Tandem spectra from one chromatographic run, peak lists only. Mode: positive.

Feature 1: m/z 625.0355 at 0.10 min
> 622.0287 <100>
> 623.0323 <18>
> 540.0059 <12>
> 477.9895 <5>

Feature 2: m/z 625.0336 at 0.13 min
> 622.0290 <100>
> 623.0317 <18>
> 540.0058 <12>
> 477.9892 <5>
> 558.0170 <4>

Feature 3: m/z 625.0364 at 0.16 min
> 622.0289 <100>
> 623.0319 <18>
> 540.0055 <12>
> 477.9899 <5>
> 558.0160 <4>

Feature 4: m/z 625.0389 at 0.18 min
> 622.0294 <100>
> 623.0322 <18>
> 540.0063 <10>
> 477.9886 <4>

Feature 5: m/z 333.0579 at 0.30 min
> 138.0543 <100>
> 152.0725 <13>
> 136.0615 <12>
> 139.0585 <8>
> 331.1480 <7>
> 170.0845 <6>
> 137.0592 <6>
> 161.0110 <6>
> 200.0917 <6>
> 333.0584 <6>
> 182.0784 <5>

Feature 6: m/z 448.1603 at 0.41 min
> 274.1072 <100>
> 448.1609 <90>
> 402.1523 <35>
> 275.1126 <17>
> 215.0943 <15>
> 403.1595 <9>
> 430.1528 <7>
> 163.0380 <5>
> 216.0999 <5>
> 144.0644 <4>

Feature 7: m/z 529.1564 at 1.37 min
> 163.0385 <100>
> 164.0414 <11>
> 145.0298 <11>
> 135.0423 <9>
> 241.0728 <5>

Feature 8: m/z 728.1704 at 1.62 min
> 377.0837 <100>
> 163.0389 <31>
> 378.0875 <13>
> 215.0537 <10>
> 374.0783 <6>

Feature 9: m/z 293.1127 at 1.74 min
> 167.0808 <100>
> 231.0640 <23>
> 139.0874 <15>
> 137.0224 <8>
> 127.0377 <8>
> 204.1031 <5>
> 163.0386 <5>
> 133.0649 <5>
> 293.1136 <4>
> 168.0839 <4>

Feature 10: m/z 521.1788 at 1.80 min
> 167.0812 <100>
> 163.0390 <60>
> 273.1231 <30>
> 164.0422 <25>
> 347.1175 <13>
> 301.1220 <12>
> 274.1265 <11>
> 272.0948 <11>
> 177.0544 <11>
> 245.0875 <10>
> 521.1783 <10>
> 168.0822 <10>
> 165.0442 <8>
> 139.0901 <7>
> 284.0658 <7>
> 518.1572 <6>
> 246.0925 <5>
> 145.0327 <5>
> 150.0595 <5>

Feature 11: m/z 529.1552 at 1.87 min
> 163.0386 <100>
> 164.0432 <15>
> 135.0446 <12>
> 145.0280 <7>
> 526.2092 <6>

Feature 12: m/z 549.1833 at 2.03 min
> 195.0875 <100>
> 163.0388 <24>
> 196.0902 <12>
> 138.0658 <6>

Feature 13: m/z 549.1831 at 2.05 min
> 195.0874 <100>
> 163.0387 <24>
> 196.0903 <12>
> 138.0658 <6>

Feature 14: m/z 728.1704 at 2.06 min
> 377.0842 <100>
> 163.0389 <35>
> 378.0872 <12>
> 374.0747 <5>
> 355.1027 <4>

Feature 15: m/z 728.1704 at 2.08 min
> 377.0841 <100>
> 163.0387 <33>
> 378.0874 <12>
> 374.0754 <5>

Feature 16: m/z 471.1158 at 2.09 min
> 163.0384 <100>
> 195.0867 <79>
> 145.0274 <17>
> 164.0411 <17>
> 135.0435 <15>
> 196.0919 <15>
> 429.0702 <13>
> 273.0261 <10>
> 411.0585 <8>
> 138.0606 <8>
> 447.0809 <7>
> 315.0624 <7>
> 255.0193 <7>
> 387.0579 <6>
> 393.0563 <6>
> 361.0413 <5>
> 249.0299 <5>
> 412.0602 <5>
> 237.0088 <5>
> 341.0520 <4>
> 405.0702 <4>
> 213.0062 <4>

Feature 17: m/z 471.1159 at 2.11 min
> 163.0386 <100>
> 195.0871 <62>
> 273.0276 <23>
> 164.0425 <18>
> 429.0672 <17>
> 145.0275 <12>
> 411.0606 <11>
> 135.0423 <11>
> 138.0572 <10>
> 237.0089 <8>
> 231.0172 <8>
> 387.0600 <6>
> 196.0918 <5>
> 405.0748 <5>
> 249.0292 <5>
> 185.0127 <5>
> 297.0461 <5>
> 255.0221 <5>
> 203.0212 <5>
> 170.9964 <5>
> 274.1095 <5>
> 393.0518 <5>
> 369.0438 <4>
> 315.0563 <4>

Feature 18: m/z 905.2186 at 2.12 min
> 163.0385 <100>
> 374.0758 <69>
> 551.1234 <40>
> 195.0874 <39>
> 551.6255 <28>
> 747.1451 <26>
> 585.1111 <19>
> 164.0422 <14>
> 375.0780 <13>
> 552.1260 <11>
> 748.1434 <10>
> 586.1161 <9>
> 283.0624 <9>
> 429.0710 <8>
> 567.1049 <6>
> 517.1316 <6>
> 196.0901 <5>

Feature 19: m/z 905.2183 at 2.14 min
> 163.0385 <100>
> 374.0763 <65>
> 195.0874 <49>
> 551.1252 <47>
> 551.6248 <24>
> 747.1438 <20>
> 585.1155 <13>
> 164.0427 <10>
> 748.1500 <9>
> 552.1290 <9>
> 517.1326 <8>
> 375.0793 <7>
> 429.0717 <7>
> 567.0984 <6>
> 411.0610 <6>
> 343.0797 <5>

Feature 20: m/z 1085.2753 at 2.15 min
> 377.0847 <100>
> 551.1232 <20>
> 374.0756 <18>
> 378.0882 <17>
> 163.0385 <15>
> 551.6246 <12>
> 747.1441 <6>
> 552.1276 <5>

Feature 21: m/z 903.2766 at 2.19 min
> 163.0388 <100>
> 195.0866 <59>
> 551.1332 <28>
> 747.1465 <28>
> 374.0756 <27>
> 748.1487 <15>
> 283.0594 <12>
> 164.0437 <12>
> 585.1113 <10>
> 196.0902 <8>
> 551.6283 <7>
> 325.0687 <6>
> 517.1340 <6>
> 375.0791 <5>
> 429.0670 <4>
> 567.1038 <4>
> 255.0640 <4>
> 284.0649 <4>

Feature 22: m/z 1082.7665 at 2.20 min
> 377.0847 <100>
> 163.0385 <22>
> 378.0886 <14>
> 747.1471 <7>
> 374.0771 <6>
> 551.1228 <5>

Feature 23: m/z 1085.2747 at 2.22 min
> 377.0846 <100>
> 378.0875 <19>
> 163.0389 <17>
> 747.1461 <8>

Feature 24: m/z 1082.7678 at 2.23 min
> 377.0845 <100>
> 163.0387 <25>
> 378.0877 <14>
> 747.1448 <7>
> 355.1026 <5>

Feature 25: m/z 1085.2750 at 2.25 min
> 377.0844 <100>
> 378.0878 <18>
> 163.0388 <16>
> 747.1432 <6>

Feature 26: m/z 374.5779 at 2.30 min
> 163.0387 <100>
> 135.0433 <34>
> 273.0270 <23>
> 145.0280 <21>
> 255.0184 <20>
> 237.0060 <17>
> 164.0423 <11>
> 359.0770 <8>
> 117.0321 <8>
> 143.0005 <8>
> 195.0861 <6>
> 124.9886 <5>
> 185.0170 <5>
> 197.0401 <5>
> 367.0299 <5>
> 178.0609 <4>

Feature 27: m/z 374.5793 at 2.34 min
> 163.0384 <100>
> 135.0431 <25>
> 145.0258 <23>
> 117.0331 <19>
> 273.0265 <17>
> 237.0089 <11>
> 255.0175 <11>
> 164.0422 <10>
> 142.9999 <10>
> 219.0004 <10>
> 89.0392 <10>
> 146.0326 <10>
> 215.0504 <9>
> 177.0542 <6>
> 189.0034 <6>
> 317.0510 <6>
> 333.0327 <5>
> 124.9902 <5>
> 196.0876 <5>
> 372.1422 <5>
> 359.0753 <5>
> 185.0125 <5>
> 200.9777 <5>
> 176.0721 <5>

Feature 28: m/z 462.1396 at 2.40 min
> 270.0762 <100>
> 462.1389 <59>
> 288.0870 <52>
> 163.0379 <20>
> 271.0770 <16>
> 195.0863 <13>
> 416.1372 <12>
> 109.0527 <10>
> 460.1960 <9>
> 108.0465 <8>
> 289.0961 <8>
> 459.1729 <7>
> 255.0662 <6>
> 267.0808 <6>

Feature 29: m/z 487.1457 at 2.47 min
> 163.0377 <100>
> 195.0853 <15>
> 164.0424 <12>
> 145.0286 <10>
> 135.0443 <9>
> 177.0558 <6>
> 484.1867 <5>
> 117.0345 <5>
> 485.2180 <5>
> 165.0509 <5>

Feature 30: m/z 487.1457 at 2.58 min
> 163.0391 <100>
> 195.0861 <16>
> 164.0417 <15>
> 135.0438 <9>
> 485.1543 <7>
> 177.0518 <6>
> 117.0347 <6>
> 145.0264 <5>

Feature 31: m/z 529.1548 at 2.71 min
> 163.0383 <100>
> 195.0869 <48>
> 135.0440 <12>
> 164.0411 <9>
> 145.0282 <8>
> 196.0908 <4>

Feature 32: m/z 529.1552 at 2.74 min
> 163.0387 <100>
> 195.0870 <67>
> 135.0439 <13>
> 145.0280 <9>
> 164.0412 <9>
> 196.0900 <5>
> 117.0333 <4>

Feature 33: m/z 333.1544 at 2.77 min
> 163.0385 <100>
> 135.0437 <27>
> 120.0805 <20>
> 111.0436 <19>
> 145.0283 <11>
> 117.0348 <9>
> 181.0494 <8>
> 333.1527 <7>
> 231.1096 <6>
> 186.0904 <6>
> 285.0980 <6>
> 331.1634 <5>
> 215.0635 <4>
> 270.1118 <4>

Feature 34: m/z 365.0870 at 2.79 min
> 163.0383 <100>
> 145.0267 <16>
> 135.0439 <15>
> 164.0420 <11>
> 195.0882 <7>
> 111.0450 <5>
> 365.0879 <5>
> 95.0489 <4>
> 117.0350 <4>
> 177.0551 <4>

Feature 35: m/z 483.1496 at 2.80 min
> 163.0386 <100>
> 247.0601 <30>
> 164.0435 <10>
> 111.0434 <10>
> 229.0516 <10>
> 145.0282 <9>
> 337.0857 <7>
> 201.0535 <6>
> 195.0872 <6>
> 307.0750 <5>
> 481.2042 <5>
> 219.0688 <5>
> 135.0449 <5>
> 289.0704 <5>
> 273.0874 <4>

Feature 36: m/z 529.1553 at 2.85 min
> 163.0389 <100>
> 195.0867 <21>
> 164.0423 <20>
> 135.0453 <12>
> 145.0277 <11>
> 147.0426 <8>
> 527.2053 <8>
> 482.1799 <6>
> 526.2102 <4>

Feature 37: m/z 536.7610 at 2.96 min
> 283.0602 <100>
> 325.0710 <48>
> 137.0233 <25>
> 163.0386 <21>
> 265.0468 <12>
> 536.7614 <12>
> 166.0962 <11>
> 110.0701 <11>
> 284.0634 <11>
> 307.1802 <11>
> 326.0739 <9>
> 301.0699 <9>
> 255.0662 <9>
> 324.2023 <9>
> 129.0636 <8>
> 534.2018 <7>
> 297.0752 <7>
> 288.1757 <6>
> 240.0943 <6>
> 308.1739 <6>
> 233.0448 <6>
> 325.1991 <6>
> 195.0827 <5>
> 535.2125 <5>
> 181.0989 <4>
> 102.0549 <4>
> 161.0586 <4>
> 438.2845 <4>

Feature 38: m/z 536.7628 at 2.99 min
> 283.0591 <100>
> 255.0647 <61>
> 163.0388 <29>
> 242.0560 <27>
> 284.0648 <21>
> 301.0685 <21>
> 265.0482 <18>
> 241.0502 <17>
> 139.0391 <16>
> 325.0678 <13>
> 137.0219 <9>
> 256.0678 <8>
> 227.0693 <7>
> 239.0707 <7>
> 535.2333 <6>
> 240.0975 <6>
> 237.0580 <6>
> 191.0342 <5>
> 307.1787 <4>
> 195.0819 <4>
> 233.0461 <4>
> 534.2059 <4>

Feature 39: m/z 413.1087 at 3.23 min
> 163.0387 <100>
> 135.0438 <17>
> 164.0406 <13>
> 147.0427 <11>
> 411.1957 <9>
> 145.0301 <9>
> 411.1609 <6>
> 410.1631 <6>
> 180.0766 <5>
> 195.0863 <5>
> 117.0312 <4>
> 411.1304 <4>

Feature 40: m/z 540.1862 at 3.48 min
> 540.1880 <100>
> 163.0393 <61>
> 177.0536 <47>
> 494.1832 <38>
> 522.1794 <34>
> 538.1950 <31>
> 366.1311 <27>
> 188.0695 <22>
> 523.1815 <22>
> 350.1032 <20>
> 495.1770 <17>
> 367.1402 <16>
> 145.0300 <16>
> 537.1754 <15>
> 233.1263 <15>
> 187.0949 <15>
> 175.0375 <14>
> 537.2354 <14>
> 478.1869 <13>
> 524.1871 <13>
> 183.0674 <12>
> 365.1115 <12>
> 196.1411 <11>
> 136.0752 <11>
> 176.0676 <10>
> 322.1017 <9>
> 166.0836 <9>
> 186.0900 <9>

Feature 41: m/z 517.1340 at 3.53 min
> 163.0392 <100>
> 283.0612 <55>
> 265.0497 <27>
> 195.0869 <20>
> 255.0678 <19>
> 514.1791 <16>
> 515.2064 <14>
> 514.2189 <14>
> 241.0484 <13>
> 237.0563 <13>
> 325.0744 <13>
> 164.0421 <12>
> 284.0624 <12>
> 175.0375 <11>
> 177.0549 <11>
> 135.0440 <9>
> 327.1325 <7>
> 145.0261 <7>
> 146.0302 <6>
> 164.0687 <6>
> 307.1097 <6>
> 346.1577 <6>
> 235.0557 <6>
> 299.1024 <6>
> 326.1528 <6>
> 502.1947 <6>
> 309.1237 <5>
> 284.0935 <5>

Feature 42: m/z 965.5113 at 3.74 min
> 285.1848 <100>
> 303.1956 <47>
> 286.1881 <23>
> 304.1988 <11>
> 239.1791 <8>
> 145.0491 <5>

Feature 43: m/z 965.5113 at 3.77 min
> 285.1851 <100>
> 303.1953 <34>
> 286.1894 <24>
> 163.0399 <21>
> 304.1971 <8>
> 963.3589 <8>
> 962.3989 <7>
> 137.0596 <7>
> 477.1765 <6>
> 234.1077 <6>
> 239.1812 <6>
> 482.1627 <6>
> 963.4323 <6>
> 229.1227 <5>
> 429.2281 <5>
> 177.0545 <5>
> 257.1541 <5>
> 619.2125 <5>
> 416.1543 <5>
> 178.0534 <5>
> 255.0639 <5>
> 325.0800 <5>

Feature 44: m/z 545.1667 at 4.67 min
> 191.0697 <100>
> 163.0397 <25>
> 192.0742 <13>
> 86.0967 <10>
> 163.0742 <10>
> 177.0530 <9>
> 543.2373 <9>
> 542.1913 <9>
> 189.0509 <8>
> 543.2017 <7>
> 120.0815 <6>
> 195.0870 <5>
> 147.0444 <5>
> 351.1114 <5>
> 148.0457 <4>
> 296.1606 <4>
> 353.1012 <4>
> 542.2405 <4>
> 137.0604 <4>
> 207.0646 <4>
> 322.1217 <4>

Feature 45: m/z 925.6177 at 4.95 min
> 310.2118 <100>
> 680.4341 <92>
> 925.6198 <71>
> 510.3316 <58>
> 609.3994 <51>
> 793.5193 <47>
> 411.2592 <40>
> 409.2817 <38>
> 211.1431 <37>
> 591.3840 <36>
> 492.3195 <34>
> 197.1288 <32>
> 581.3687 <30>
> 381.2862 <28>
> 393.2531 <26>
> 681.4411 <25>
> 589.3008 <24>
> 163.0393 <21>
> 371.2235 <18>
> 923.4350 <17>
> 694.4502 <16>
> 169.1341 <16>
> 493.3228 <15>
> 311.2146 <14>
> 610.4020 <14>
> 183.1538 <13>
> 272.1584 <13>
> 511.3383 <13>

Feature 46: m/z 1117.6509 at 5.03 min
> 1117.6503 <100>
> 247.1156 <30>
> 760.4641 <17>
> 671.4066 <9>
> 687.3386 <9>
> 873.5593 <9>
> 285.1831 <7>
> 689.4220 <7>
> 590.3473 <7>
> 589.3035 <6>
> 489.3143 <6>
> 874.5467 <5>
> 248.1167 <5>
> 177.0538 <5>
> 688.3271 <5>
> 986.6293 <5>
> 211.0957 <5>
> 286.1876 <4>
> 145.0512 <4>
> 298.1873 <4>
> 159.0906 <4>
> 551.2715 <4>
> 1115.4183 <4>
> 489.2699 <4>
> 565.2216 <4>

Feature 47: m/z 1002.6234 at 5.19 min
> 1002.6249 <100>
> 760.4632 <7>
> 489.3055 <4>
> 590.3547 <4>
> 873.5455 <3>
> 390.2397 <3>
> 689.4227 <3>
> 671.4127 <3>
> 572.3492 <3>
> 761.4668 <2>
> 874.5399 <2>
> 310.2078 <2>
> 591.3609 <1>
> 152.1053 <1>
> 672.4183 <1>
> 690.4227 <1>
> 211.1449 <1>
> 277.1560 <1>
> 177.0575 <1>
> 490.3139 <1>
> 393.2464 <1>
> 461.3232 <1>
> 524.2393 <1>
> 201.1226 <1>
> 388.2231 <1>
> 871.5248 <1>
> 889.5273 <1>
> 1000.6323 <1>

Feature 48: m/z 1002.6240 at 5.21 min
> 1002.6259 <100>
> 760.4632 <6>
> 120.0811 <5>
> 671.4142 <4>
> 572.3541 <3>
> 590.3516 <3>
> 159.0926 <3>
> 489.3067 <3>
> 689.4285 <3>
> 761.4626 <2>
> 136.0805 <2>
> 873.5377 <2>
> 390.2278 <2>
> 293.1862 <2>
> 163.0345 <2>
> 475.2315 <2>
> 511.3521 <2>
> 672.4072 <2>
> 328.1127 <2>
> 701.3260 <2>

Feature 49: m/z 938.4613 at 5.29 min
> 359.1702 <100>
> 338.2066 <73>
> 696.3698 <55>
> 472.2537 <52>
> 409.2441 <35>
> 360.1745 <28>
> 697.3690 <28>
> 163.0386 <17>
> 473.2600 <16>
> 339.2129 <15>
> 288.1334 <15>
> 549.3049 <14>
> 212.1008 <14>
> 601.2602 <14>
> 387.1660 <13>
> 86.0973 <12>
> 724.3625 <10>
> 530.2282 <10>
> 602.2786 <10>
> 310.2101 <9>
> 316.1314 <8>
> 398.2621 <8>
> 230.1171 <8>
> 484.2368 <8>
> 440.2451 <7>
> 714.3508 <7>
> 320.1585 <7>
> 936.4684 <7>

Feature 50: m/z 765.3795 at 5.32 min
> 765.3796 <100>
> 632.3403 <5>
> 633.3437 <5>
> 582.2929 <4>
> 678.3481 <4>
> 679.3538 <3>
> 747.3714 <3>
> 763.2551 <3>
> 338.1664 <2>
> 449.2686 <2>
> 660.3482 <2>
> 762.2698 <2>
> 495.2595 <2>
> 748.3893 <2>
> 281.1462 <2>
> 763.3956 <2>

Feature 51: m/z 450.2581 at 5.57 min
> 337.1720 <100>
> 450.2580 <91>
> 224.0880 <27>
> 338.1751 <15>
> 133.0667 <7>
> 225.0926 <5>
> 195.0890 <5>
> 291.1696 <4>

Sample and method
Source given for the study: food metagenome
Instrument: maXis
Study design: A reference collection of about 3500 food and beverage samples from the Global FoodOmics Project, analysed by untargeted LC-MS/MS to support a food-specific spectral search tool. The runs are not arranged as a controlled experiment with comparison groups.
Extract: ethanol
Method: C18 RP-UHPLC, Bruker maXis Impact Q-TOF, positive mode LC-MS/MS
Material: food and beverage
Study: Global Foodomics dataset 3500
